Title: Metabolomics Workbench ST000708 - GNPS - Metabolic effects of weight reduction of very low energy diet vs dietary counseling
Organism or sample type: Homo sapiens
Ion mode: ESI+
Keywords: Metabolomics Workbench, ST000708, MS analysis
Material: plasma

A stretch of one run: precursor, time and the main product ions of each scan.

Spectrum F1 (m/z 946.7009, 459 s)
264.266 142
586.592 102
604.602 683
622.604 59
622.635 47
652.595 273
776.582 215
835.661 76
835.701 81
837.670 43
886.627 156
886.658 119
928.681 82
928.714 548
946.714 999

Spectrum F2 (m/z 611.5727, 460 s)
313.273 146
314.277 158
337.275 127
338.277 150
576.506 999

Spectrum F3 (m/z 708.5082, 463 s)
88.115 19
495.261 193
551.330 214
551.368 45
551.915 27
607.388 216
663.446 321
663.467 117
663.502 41
664.514 15
667.231 15
708.506 999

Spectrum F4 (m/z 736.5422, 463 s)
74.098 61
179.002 14
369.346 10
495.246 12
495.267 6
547.469 6
551.329 31
607.368 29
663.424 20
663.455 73
693.536 21
701.577 107
736.541 999

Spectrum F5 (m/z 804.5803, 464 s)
184.065 17
413.264 266
414.267 323
621.479 13
663.555 22
663.590 14
744.433 35
745.503 29
748.505 55
748.540 30
761.528 50
761.557 61
802.008 42
804.580 999

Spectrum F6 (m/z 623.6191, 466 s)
59.061 67
325.282 28
588.511 76
623.610 999

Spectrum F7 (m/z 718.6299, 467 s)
83.091 10
100.112 145
184.069 22
313.274 56
319.206 14
320.203 26
321.206 19
327.288 70
392.293 10
406.316 16
577.560 67
603.530 223
611.255 20
658.491 34
718.629 999

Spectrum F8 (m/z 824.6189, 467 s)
184.073 260
341.301 127
627.534 999
640.581 81
641.586 102
641.611 168
683.593 255
764.482 44
764.536 71
765.595 600
768.556 708
776.598 45

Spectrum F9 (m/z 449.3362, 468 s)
59.063 642
449.337 999

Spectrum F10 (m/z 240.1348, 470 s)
85.040 333
106.032 39
127.087 627
149.023 78
180.975 49
198.085 46
198.129 26
198.164 34
240.136 999

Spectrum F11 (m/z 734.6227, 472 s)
88.114 186
184.077 101
237.108 102
356.988 49
385.008 61
576.480 79
576.502 87
576.521 75
591.495 88
609.264 98
609.286 38
616.142 21
616.164 90
616.214 13
639.177 39
669.351 67
674.227 27
734.621 999

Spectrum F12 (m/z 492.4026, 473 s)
102.128 999
251.042 69
307.106 44
363.172 173
419.237 108
475.297 147
492.404 557

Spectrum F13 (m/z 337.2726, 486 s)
69.072 56
81.072 20
84.084 62
93.067 44
167.175 29
212.106 49
216.949 117
236.145 139
254.152 81
279.084 57
337.273 999

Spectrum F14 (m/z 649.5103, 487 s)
59.061 11
88.113 31
259.246 8
263.268 17
264.256 17
265.255 13
343.318 10
562.398 139
562.427 28
589.489 13
631.591 59
631.626 49
632.451 20
632.577 59
649.513 999

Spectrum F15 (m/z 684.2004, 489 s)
147.067 17
207.034 29
221.084 47
267.001 23
281.051 35
295.103 15
341.019 204
355.070 113
400.982 29
429.088 316
682.025 14
684.204 999

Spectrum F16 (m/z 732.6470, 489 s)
59.067 151
88.112 999
184.076 532
313.276 521
392.293 583
420.325 402
614.535 243

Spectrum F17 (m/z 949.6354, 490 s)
199.073 51
203.139 18
219.172 271
255.138 105
311.198 96
311.213 22
367.266 18
654.608 140
654.639 33
655.610 33
708.345 17
764.406 53
764.475 26
778.595 60
778.618 197
820.490 178
837.686 305
871.694 38
876.536 165
876.577 32
876.599 28
889.612 127
889.632 204
913.672 58
932.589 135
932.637 44
949.649 999

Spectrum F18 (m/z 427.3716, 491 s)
86.110 122
100.111 44
136.931 103
139.111 155
162.945 852
184.076 179
185.116 294
222.023 654
264.267 999
406.340 88
418.310 180
418.327 359

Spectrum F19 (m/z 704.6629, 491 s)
59.064 127
184.073 20
319.189 39
413.269 45
704.660 999

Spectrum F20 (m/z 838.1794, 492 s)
653.541 41
653.557 90
654.616 514
655.610 455
655.641 80
697.610 181
778.614 767
779.609 999
779.673 48
838.188 89

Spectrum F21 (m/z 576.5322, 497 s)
102.129 40
120.997 10
121.068 13
133.084 38
177.111 36
221.137 18
233.187 41
277.210 40
321.249 11
447.279 19
541.223 21
559.377 180
576.526 999

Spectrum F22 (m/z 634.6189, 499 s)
250.251 144
262.253 228
264.266 56
598.593 87
616.603 999
634.612 259

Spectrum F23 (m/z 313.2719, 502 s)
57.074 35
71.089 22
91.055 424
149.023 503
205.087 138
239.071 22
257.248 33
313.274 999

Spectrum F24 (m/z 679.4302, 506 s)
295.194 67
455.181 161
511.237 767
511.284 41
567.302 403
581.542 46
581.571 33
618.180 83
619.161 88
619.191 213
619.490 32
623.362 365
644.596 62
679.427 999

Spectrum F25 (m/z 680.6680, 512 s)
59.063 68
379.291 82
381.306 47
383.320 92
439.199 105
495.265 284
551.322 290
551.357 42
575.504 195
607.385 517
607.413 59
663.424 83
663.456 999
663.498 46
680.664 411

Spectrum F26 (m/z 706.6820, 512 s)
59.063 103
102.132 17
115.068 6
308.340 20
316.218 10
413.265 35
519.432 52
629.591 58
706.685 999

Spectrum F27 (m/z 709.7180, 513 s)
88.114 478
437.363 114
604.580 134
619.526 322
627.527 256
627.539 137
650.109 139
650.133 209
692.476 144
709.722 999

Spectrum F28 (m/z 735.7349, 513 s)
88.113 204
264.261 15
628.610 46
630.600 132
630.627 52
648.625 51
648.648 64
653.528 23
735.730 999

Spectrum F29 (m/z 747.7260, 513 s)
262.258 83
264.256 76
264.273 125
347.214 48
612.628 169
630.622 999
646.557 87
648.619 256
687.529 90
687.556 112
747.729 307

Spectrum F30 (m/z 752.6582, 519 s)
88.114 35
102.128 235
205.121 21
294.309 20
361.273 145
389.309 26
392.294 86
392.322 14
479.371 23
563.432 20
611.538 84
619.509 355
620.505 47
620.542 25
621.521 65
670.617 120
674.503 32
692.469 19
717.583 45
734.568 25
735.482 37
752.654 999

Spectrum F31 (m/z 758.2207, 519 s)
147.065 21
184.073 8
207.032 17
221.083 39
266.997 10
281.050 176
295.102 8
326.966 16
341.018 81
355.071 52
415.036 54
429.087 86
503.104 139
758.220 999

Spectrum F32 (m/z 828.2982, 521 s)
88.114 200
107.969 25
379.153 47
408.224 64
409.300 65
546.423 56
658.605 230
687.637 131
724.082 86
725.139 86
738.398 87
743.150 87
768.243 28
768.491 100
768.580 22
790.531 90
828.294 999

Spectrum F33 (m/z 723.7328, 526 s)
59.062 42
88.113 266
250.245 80
258.232 37
264.261 66
369.338 22
495.262 26
551.335 54
582.520 42
603.532 100
607.379 89
607.420 43
608.565 154
618.584 43
618.615 108
619.513 58
625.488 174
631.620 44
636.552 59
663.424 176
663.452 232
663.492 157
663.545 45
664.157 60
705.667 31
706.486 239
706.534 123
723.725 999

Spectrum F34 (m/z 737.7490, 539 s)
88.114 229
179.003 39
179.999 29
264.270 29
431.288 21
432.280 77
579.520 24
579.550 44
599.497 14
632.638 230
650.648 79
684.559 63
702.577 348
702.631 19
720.596 56
737.752 999

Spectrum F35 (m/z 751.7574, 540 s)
88.114 327
88.121 49
89.115 103
102.129 179
264.264 118
568.135 115
599.495 79
599.519 89
616.602 270
617.163 60
632.650 91
633.624 203
634.638 527
650.635 123
652.638 62
652.661 93
706.480 32
716.625 108
716.652 162
734.585 65
751.758 999

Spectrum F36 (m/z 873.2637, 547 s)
59.064 49
184.070 8
573.445 10
604.530 18
617.522 14
688.623 8
786.575 37
786.633 16
813.407 12
856.675 9
873.272 999

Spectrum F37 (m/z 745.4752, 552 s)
88.114 270
184.072 27
184.089 28
216.890 30
272.926 126
407.330 33
455.189 49
599.503 375
600.507 33
601.518 408
602.508 56
604.537 239
609.195 117
629.216 21
709.709 22
745.474 999

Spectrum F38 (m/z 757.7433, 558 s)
83.087 18
100.113 276
337.242 77
338.244 60
697.591 189
757.743 999

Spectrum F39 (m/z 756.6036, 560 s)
337.242 169
397.292 15
696.585 292
756.604 999

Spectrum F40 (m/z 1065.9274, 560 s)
149.021 94
279.163 105
360.354 95
391.284 999
408.329 55
640.628 645
675.665 246
1047.959 50
1065.941 561

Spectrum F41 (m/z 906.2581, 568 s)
207.031 11
221.083 30
266.997 8
281.049 34
295.103 11
341.018 47
355.069 102
400.982 7
415.036 9
429.088 161
503.102 14
889.221 12
903.380 8
906.255 999

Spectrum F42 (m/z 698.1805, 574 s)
521.141 128
594.167 211
638.157 999
656.159 60
698.181 494

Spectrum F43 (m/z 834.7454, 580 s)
88.113 147
100.112 60
353.213 44
511.388 41
523.471 999
549.489 77
551.495 73
567.447 51
575.500 198
577.520 589
603.539 260
623.502 161
679.558 58
795.674 59
799.649 68
817.700 226

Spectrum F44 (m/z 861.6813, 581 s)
88.113 555
548.490 44
549.496 148
550.492 402
561.443 41
573.472 58
574.485 64
575.515 63
576.501 127
576.535 111
601.516 512
602.526 999
603.544 117
604.538 392
604.569 66
605.518 66
639.494 83
795.607 68
795.631 47
795.657 87
801.583 131
844.696 80
844.724 109

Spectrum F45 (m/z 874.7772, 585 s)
88.115 38
100.108 7
102.126 36
135.115 9
314.267 13
408.383 8
563.516 13
577.518 15
577.530 9
578.529 22
579.538 9
590.474 15
590.491 30
601.478 9
601.532 53
617.509 49
618.520 85
689.623 24
689.667 10
874.767 999

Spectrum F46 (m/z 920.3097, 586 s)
147.062 10
207.028 33
221.083 85
281.051 45
295.102 129
355.067 22
369.123 106
443.138 17
517.165 12
601.506 5
601.527 7
603.535 19
603.565 10
620.491 13
620.537 24
624.492 5
624.516 7
625.504 7
885.800 61
903.283 21
903.305 8
903.726 32
920.313 999

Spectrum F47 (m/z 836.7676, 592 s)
88.113 209
523.475 14
536.475 14
549.485 45
551.502 47
577.518 329
579.536 19
605.550 94
819.711 25
834.100 14
836.760 999

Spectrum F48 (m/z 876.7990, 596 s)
74.098 8
88.116 10
100.114 27
101.114 11
102.128 175
495.456 8
549.487 8
565.516 8
575.516 13
577.514 10
577.538 8
603.527 66
858.731 31
858.841 23
859.608 8
862.765 8
873.894 18
873.978 9
876.794 999

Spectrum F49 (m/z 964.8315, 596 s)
88.113 116
291.227 6
291.244 9
347.266 11
547.444 9
653.556 35
656.480 39
797.661 20
824.679 6
824.697 9
904.680 6
947.727 12
964.823 999

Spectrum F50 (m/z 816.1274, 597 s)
371.109 219
517.432 207
547.462 53
549.493 107
577.515 999
579.519 439
603.546 224

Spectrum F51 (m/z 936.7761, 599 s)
851.700 658
876.604 28
899.737 33
919.742 108
936.783 999
